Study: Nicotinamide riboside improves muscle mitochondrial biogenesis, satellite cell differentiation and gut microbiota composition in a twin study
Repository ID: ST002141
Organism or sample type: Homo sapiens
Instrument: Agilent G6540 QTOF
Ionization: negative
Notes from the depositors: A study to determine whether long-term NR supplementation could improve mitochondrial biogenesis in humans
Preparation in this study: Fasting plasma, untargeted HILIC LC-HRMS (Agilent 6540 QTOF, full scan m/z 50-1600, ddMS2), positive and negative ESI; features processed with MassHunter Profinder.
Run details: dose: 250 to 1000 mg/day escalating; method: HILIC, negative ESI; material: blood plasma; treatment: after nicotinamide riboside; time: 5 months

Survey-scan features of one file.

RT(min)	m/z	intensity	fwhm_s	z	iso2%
6.86	504.999	1.1e3	13	-	-
6.86	340.995	1.1e3	9	-	-
6.86	476.994	1.0e3	17	-	-
6.86	406.988	9.8e2	4	-	-
6.87	691.001	1.1e3	14	-	-
6.87	368.994	9.6e2	6	-	-
6.87	370.995	9.4e2	29	-	-
6.87	714.997	9.4e2	31	-	-
6.88	444.994	1.2e3	26	-	-
6.88	467.002	1.1e3	7	-	-
6.88	416.995	1.1e3	4	-	-
6.88	418.992	1.1e3	35	-	-
6.88	302.991	9.8e2	18	-	-
6.88	428.991	9.4e2	6	-	-
6.89	623.001	9.5e2	24	-	-
6.89	765.012	9.5e2	12	-	-
6.90	308.996	1.3e3	9	-	-
6.90	468.995	1.2e3	40	-	-
6.90	496.997	9.8e2	29	-	-
6.90	259.000	9.7e2	17	-	-
6.90	388.998	9.5e2	13	-	-
6.91	442.995	1.2e3	10	-	-
6.91	382.991	1.0e3	8	-	-
6.91	484.998	9.9e2	15	-	-
6.91	480.996	9.5e2	57	-	-
6.91	600.998	9.4e2	52	-	-
6.92	472.997	1.1e3	59	-	-
6.92	582.997	1.0e3	7	-	-
6.92	532.998	1.0e3	35	-	-
6.92	366.993	9.8e2	20	-	-
6.93	300.994	1.2e3	10	-	-
6.93	486.993	1.1e3	12	-	-
6.93	376.995	1.1e3	4	-	-
6.93	436.996	9.5e2	25	-	-
6.93	288.993	9.5e2	16	-	-
6.93	755.009	9.2e2	13	-	-
6.94	450.992	1.1e3	20	-	-
6.95	324.992	1.3e3	28	-	-
6.95	681.002	1.1e3	20	-	-
6.95	571.003	1.1e3	6	-	-
6.95	546.998	9.7e2	30	-	-
6.97	729.003	1.0e3	20	-	-
6.97	502.995	1.0e3	50	-	-
6.97	492.995	9.2e2	22	-	-
6.97	512.998	9.2e2	26	-	-
6.98	341.002	1.0e3	6	-	-
6.98	541.003	1.0e3	6	-	-
6.98	372.996	9.6e2	6	-	-
6.98	462.993	9.4e2	12	-	-
6.99	390.997	1.3e3	42	-	-
6.99	440.998	1.1e3	12	-	-
7.00	318.988	1.4e3	20	-	-
7.00	424.987	1.0e3	9	-	-
7.01	634.989	1.1e3	9	-	-
7.01	280.988	1.0e3	11	-	-
7.01	619.001	1.0e3	13	-	-
7.01	642.999	9.4e2	33	-	-
7.01	466.994	9.1e2	14	-	-
7.02	548.998	1.1e3	32	-	-
7.02	516.997	1.1e3	58	-	-
7.02	406.991	1.0e3	7	-	-
7.03	693.003	1.1e3	23	-	-
7.03	452.995	1.0e3	20	-	-
7.03	332.998	9.3e2	25	-	-
7.04	326.991	1.5e3	41	-	-
7.04	500.996	1.0e3	35	-	-
7.04	518.998	1.0e3	33	-	-
7.04	226.995	1.0e3	7	-	-
7.04	613.002	9.9e2	13	-	-
7.05	306.995	1.1e3	11	-	-
7.05	314.989	9.2e2	5	-	-
7.06	566.996	9.2e2	15	-	-
7.07	320.997	1.0e3	17	-	-
7.07	645.000	9.6e2	33	-	-
7.08	376.990	1.2e3	24	-	-
7.08	537.002	1.0e3	11	-	-
7.09	286.995	1.1e3	4	-	-
7.09	569.008	9.4e2	3	-	-
7.09	426.984	9.1e2	4	-	-
7.10	499.001	1.0e3	11	-	-
7.10	522.997	9.9e2	15	-	-
7.11	404.998	1.1e3	13	-	-
7.11	432.996	1.1e3	26	-	-
7.11	380.997	9.5e2	10	-	-
7.12	400.993	1.1e3	35	-	-
7.12	296.996	1.1e3	19	-	-
7.12	382.996	1.1e3	15	-	-
7.12	420.997	1.1e3	7	-	-
7.12	506.996	1.0e3	28	-	-
7.13	342.996	1.1e3	9	-	-
7.14	550.999	1.1e3	27	-	-
7.14	486.997	1.0e3	10	-	-
7.15	340.997	9.7e2	15	-	-
7.16	631.003	1.1e3	8	-	-
7.16	344.986	1.0e3	5	-	-
7.16	274.994	9.7e2	4	-	-
7.16	248.962	9.6e2	8	-	-
7.16	488.992	9.5e2	28	-	-
7.17	476.995	1.2e3	9	-	-
7.17	374.988	1.2e3	13	-	-
